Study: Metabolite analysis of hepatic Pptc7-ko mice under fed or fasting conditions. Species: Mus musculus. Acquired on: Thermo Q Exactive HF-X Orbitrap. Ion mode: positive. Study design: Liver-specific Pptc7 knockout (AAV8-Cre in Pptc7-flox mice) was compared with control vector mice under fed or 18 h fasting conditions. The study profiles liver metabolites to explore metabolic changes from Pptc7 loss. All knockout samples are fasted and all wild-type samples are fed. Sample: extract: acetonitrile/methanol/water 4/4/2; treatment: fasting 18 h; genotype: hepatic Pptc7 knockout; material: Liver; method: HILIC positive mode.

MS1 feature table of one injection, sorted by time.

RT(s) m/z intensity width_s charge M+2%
191 201.057 3.6e5 24 - -
191 244.005 3.3e5 22 - -
192 138.043 3.3e6 25 1 -
192 799.489 1.9e6 23 1 -
192 272.258 1.5e6 13 - -
192 821.473 1.4e6 24 1 -
192 936.719 9.2e5 13 1 20
192 111.055 4.5e5 3 - -
192 652.337 4.3e5 13 1 -
192 814.533 4.2e5 19 - -
192 274.570 3.9e5 5 1 -
192 570.457 3.5e5 20 - -
192 181.009 8.8e5 23 - -
192 875.566 4.2e5 13 - -
192 193.162 3.0e5 15 - -
192 649.524 3.0e5 10 - -
193 104.107 1.6e6 11 - -
193 256.263 5.7e5 17 - -
193 160.025 5.5e5 25 - -
194 192.159 2.6e6 23 - -
194 139.050 5.2e5 25 - -
194 332.315 4.3e5 12 - -
194 176.999 4.2e5 24 - -
195 250.104 1.2e6 10 1 -
195 260.258 7.6e5 12 1 -
196 79.990 2.9e6 210 - -
196 123.941 1.8e6 72 - -
196 74.097 1.0e6 39 - -
196 99.056 9.4e5 23 - -
196 446.398 2.8e5 14 - -
196 213.232 7.8e5 7 - -
198 81.045 1.7e6 6 - -
198 99.056 1.0e6 180 - -
200 345.220 4.2e5 50 - -
200 340.282 3.1e5 11 - -
200 114.091 4.2e5 3 - -
201 137.065 4.3e5 41 - -
201 113.035 3.1e5 11 - -
201 115.063 5.7e5 11 - -
201 111.055 4.5e5 42 - -
202 98.072 9.1e5 4 - -
204 248.249 1.2e6 13 - -
204 333.334 4.8e5 12 - -
204 909.690 2.9e5 11 - -
205 244.227 5.2e5 14 - -
205 228.232 3.2e5 15 - -
205 130.086 1.6e6 16 - -
205 192.944 5.9e5 84 - -
206 246.492 3.0e5 8 - -
207 136.048 3.5e6 12 - -
207 362.326 4.8e5 20 1 -
207 177.074 3.9e5 21 - -
207 908.688 3.7e5 13 - -
207 245.989 3.0e5 6 - -
207 104.107 1.4e6 20 - -
209 372.346 5.9e5 21 - -
209 136.048 3.4e6 3 - -
209 114.091 5.4e5 10 - -
210 399.127 4.8e5 29 - -
212 136.048 3.6e6 3 1 -
212 227.125 1.7e6 20 - -
212 115.063 8.7e5 17 - -
213 377.145 1.1e6 27 1 -
214 115.070 3.2e6 25 - -
214 155.092 3.9e5 27 - -
214 489.318 4.2e5 30 - -
215 528.270 2.2e6 25 1 -
216 232.227 5.5e5 12 1 -
216 152.022 5.2e5 23 - -
216 550.446 3.6e5 7 1 -
216 892.693 2.8e5 21 - -
216 98.072 8.2e5 13 - -
216 142.086 7.8e5 28 - -
219 123.055 2.0e6 56 - -
219 359.235 9.4e5 36 - -
219 798.506 6.8e5 21 - -
220 721.506 9.6e5 23 1 17
220 152.070 3.9e5 25 - -
220 166.072 2.2e6 26 1 4
220 107.967 2.2e6 49 - -
220 708.511 5.7e5 23 1 -
220 270.315 3.2e5 22 - -
223 694.495 4.4e5 16 - -
224 114.091 7.0e5 60 - -
226 258.279 2.4e6 18 1 -
228 94.065 4.6e5 8 - -
228 194.067 4.2e5 27 - -
228 216.196 3.9e5 13 - -
228 275.075 3.4e5 12 - -
229 277.921 4.1e5 73 - -
229 293.074 4.1e5 21 - -
229 282.278 3.8e5 25 - -
230 81.045 1.7e6 4 - -
230 98.072 1.2e6 8 - -
230 119.060 1.1e6 5 - -
230 139.914 1.6e6 6 - -
231 131.162 8.2e5 33 - -
231 107.967 2.2e6 53 - -
231 440.373 4.0e5 9 - -
232 197.004 3.6e5 22 - -
